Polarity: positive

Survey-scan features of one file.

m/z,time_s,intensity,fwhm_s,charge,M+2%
305.097,691,6.7e6,15,1,2
277.103,691,3.3e6,13,1,2
710.076,691,1.2e6,27,-,-
709.790,691,1.2e6,22,-,-
327.079,693,3.0e6,15,1,2
246.985,700,6.0e5,46,1,-
340.080,703,1.0e7,15,1,4
712.218,703,6.1e5,35,-,-
293.102,705,6.9e5,17,1,-
290.098,705,5.9e5,17,1,-
712.361,706,5.2e5,35,-,-
635.141,716,1.2e6,15,1,9
613.158,717,1.8e7,15,1,11
188.176,717,1.2e6,29,1,-
619.165,719,1.5e6,15,1,10
307.083,719,7.2e5,14,2,-
262.050,720,8.7e5,21,-,-
147.077,725,1.3e6,6,1,-
130.050,725,1.3e6,12,-,-
263.087,726,6.0e5,15,1,-
502.002,731,3.0e6,17,1,3
484.975,731,2.7e6,17,1,4
506.945,731,6.8e5,17,1,17
547.972,732,1.0e6,17,1,15
341.068,732,6.1e5,14,1,5
483.992,748,2.5e6,18,1,3
306.093,760,5.3e5,14,1,-
161.129,771,5.9e5,19,1,-
306.075,779,2.2e6,16,1,4
526.998,786,8.8e5,19,1,4
548.965,786,5.4e5,19,1,18
130.086,814,1.0e6,22,1,-
155.127,816,4.5e6,20,-,-
137.104,816,1.8e6,20,-,-
147.113,816,9.3e5,19,1,2
146.165,817,6.9e5,28,-,-
344.058,833,5.5e6,12,1,3
665.128,834,1.2e6,9,1,6
360.032,834,7.3e5,12,1,7
322.076,836,1.0e7,14,1,2
304.066,836,8.4e5,14,1,-
175.119,847,5.8e7,29,1,-
176.116,848,8.1e5,28,-,-
197.101,848,7.4e5,21,1,-
185.127,850,1.9e7,28,-,-
184.124,850,8.1e5,28,-,-
146.165,923,1.2e6,65,-,-
171.149,932,6.0e5,48,-,-
116.046,933,5.5e5,40,1,-
171.149,940,5.9e5,22,-,-
146.165,961,1.2e6,30,-,-
118.086,977,1.3e6,33,-,-
146.165,977,1.2e6,33,-,-
171.149,977,5.9e5,81,-,-
146.165,1008,1.2e6,33,-,-
165.087,1036,1.2e6,11,-,-
171.149,1048,5.6e5,22,-,-
165.087,1053,2.5e6,34,1,-
89.107,1087,5.5e5,52,-,-
171.149,1092,6.1e5,140,-,-
146.165,1096,2.2e6,124,1,-
144.982,1096,7.7e5,112,-,-
158.165,1096,6.5e5,89,-,-
118.086,1101,1.4e6,94,-,-
128.948,1105,1.9e6,13,-,-
128.947,1107,8.4e5,13,-,-
833.785,1107,6.1e5,23,-,-
720.774,1108,2.0e6,26,1,-
358.918,1108,1.4e6,29,-,-
276.914,1108,1.2e6,31,-,-
128.992,1108,9.8e5,10,-,-
696.819,1108,9.4e5,23,-,-
447.849,1108,8.7e5,26,-,-
128.914,1108,8.4e5,12,-,-
950.738,1108,7.0e5,23,-,-
932.703,1108,5.6e5,25,-,-
448.850,1108,5.5e5,23,-,-
169.949,1108,5.5e5,34,-,-
465.886,1108,5.2e5,28,-,-
234.927,1108,5.2e5,34,-,-
252.928,1110,3.7e6,32,-,-
614.810,1110,3.5e6,26,1,-
610.864,1110,1.8e6,29,-,-
782.774,1110,1.7e6,26,1,-
760.792,1110,1.6e6,23,-,-
990.758,1110,1.3e6,25,-,-
358.892,1110,1.2e6,31,-,-
778.828,1110,1.1e6,22,1,-
674.837,1110,7.0e5,23,-,-
442.901,1110,5.9e5,23,-,-
592.829,1111,4.6e6,26,1,-
742.756,1111,1.0e6,23,-,-
749.800,1111,7.2e5,22,-,-
487.868,1111,5.2e5,26,-,-
128.953,1113,2.6e8,35,1,-
234.917,1113,9.2e7,32,1,1
274.910,1113,7.3e7,31,1,-
340.881,1113,3.9e7,31,-,-
380.874,1113,2.5e7,28,1,2
424.864,1113,1.1e7,29,1,-
552.811,1113,9.0e6,28,1,3
208.938,1113,7.1e6,34,1,-
314.902,1113,4.3e6,29,-,-
636.792,1113,3.7e6,26,-,-
698.792,1113,3.4e6,26,1,-
764.737,1113,1.8e6,23,1,-
354.895,1113,1.6e6,28,-,-
804.758,1113,1.4e6,25,1,-
698.765,1113,1.4e6,26,-,-
826.738,1113,1.3e6,25,-,-
342.886,1113,8.0e5,29,-,-
954.684,1113,7.9e5,22,1,-
959.756,1113,5.7e5,20,1,-
634.819,1113,5.7e5,22,-,-
875.775,1113,5.4e5,20,-,-
687.801,1113,5.3e5,23,-,-
446.846,1114,1.7e7,28,-,-
486.839,1114,9.9e6,26,1,4
530.829,1114,4.2e6,28,1,-
658.774,1114,3.8e6,26,1,5
592.803,1114,3.4e6,26,1,-
420.866,1114,2.4e6,28,-,-
928.758,1114,1.3e6,25,1,-
665.820,1114,6.9e5,25,-,-
541.820,1114,6.8e5,12,-,-
605.791,1114,6.8e5,20,-,-
791.792,1114,6.6e5,16,-,-
707.810,1114,6.6e5,23,-,-
917.767,1114,5.8e5,20,-,-
508.847,1115,5.4e6,28,1,-
654.829,1115,5.1e6,26,1,4
738.811,1115,3.1e6,22,1,5
769.810,1115,1.2e6,19,1,-
780.801,1115,8.4e5,22,1,-
643.837,1115,7.1e5,23,-,-
842.802,1115,5.6e5,17,-,-
623.828,1115,5.5e5,23,-,-
625.787,1115,5.5e5,13,-,-
274.925,1115,5.3e5,29,-,-
979.766,1115,5.2e5,17,-,-
168.946,1117,4.0e7,35,-,-
318.900,1117,2.0e7,29,1,2
402.882,1117,1.2e7,29,1,3
296.918,1117,1.1e7,31,-,-
486.864,1117,7.5e6,28,-,-
464.882,1117,7.5e6,28,-,-
570.847,1117,6.3e6,28,-,-
380.899,1117,6.3e6,29,1,3
526.883,1117,5.4e6,29,1,-
632.846,1117,4.9e6,26,-,-
548.865,1117,4.7e6,28,1,5
716.829,1117,4.0e6,23,-,-
676.810,1117,3.8e6,26,1,-
212.936,1117,2.9e6,31,1,-
800.811,1117,2.8e6,23,-,-
822.793,1117,2.5e6,23,-,-
884.793,1117,2.4e6,22,-,-
694.846,1117,2.1e6,22,1,7
128.959,1117,2.0e6,31,-,-
130.958,1117,1.8e6,26,-,-
968.775,1117,1.6e6,25,1,-
341.885,1117,1.4e6,29,-,-
685.828,1117,1.0e6,17,-,-
844.773,1117,1.0e6,22,-,-
811.802,1117,9.3e5,23,-,-
853.792,1117,9.1e5,19,-,-
864.783,1117,8.7e5,22,-,-
612.837,1117,6.8e5,20,-,-
581.837,1117,6.7e5,23,-,-
234.930,1117,6.7e5,25,-,-
895.785,1117,6.6e5,23,1,-
937.775,1117,6.5e5,19,-,-
758.819,1117,6.3e5,22,1,-
601.847,1117,5.8e5,20,1,-
906.775,1118,2.3e6,22,1,-
274.935,1118,1.3e6,31,-,-
727.820,1118,9.8e5,19,-,-
946.793,1118,5.7e5,10,-,-
128.957,1120,1.7e6,34,-,-
948.765,1120,5.4e5,23,1,-
128.915,1123,8.0e5,13,-,-
128.949,1129,1.1e6,18,-,-
128.950,1133,8.0e5,10,-,-
118.086,1137,1.3e6,68,1,-
250.891,1142,2.7e6,15,1,7
290.884,1142,1.7e6,14,1,7
356.855,1142,7.8e5,12,-,-
396.848,1142,5.6e5,12,-,-
144.928,1146,1.5e7,15,1,6
184.920,1146,1.9e6,15,-,-
266.865,1148,1.7e6,12,1,14
306.858,1148,9.0e5,11,1,14
78.956,1151,1.9e6,11,-,-
322.832,1151,5.5e5,14,-,-
200.894,1153,1.4e6,18,1,17
160.901,1154,1.4e7,18,1,15
282.839,1154,1.5e6,18,1,21
78.956,1156,1.6e6,18,-,-
298.813,1157,1.4e6,22,1,26
216.868,1157,1.1e6,22,-,-
176.875,1159,1.2e7,20,-,-
94.930,1159,4.5e6,12,-,-
178.873,1159,2.7e6,22,1,7
96.928,1159,7.1e5,23,-,-
250.891,1162,6.0e5,6,-,-
314.787,1165,6.2e5,22,-,-
144.982,1174,9.3e5,66,-,-
212.095,1199,1.4e6,68,-,-
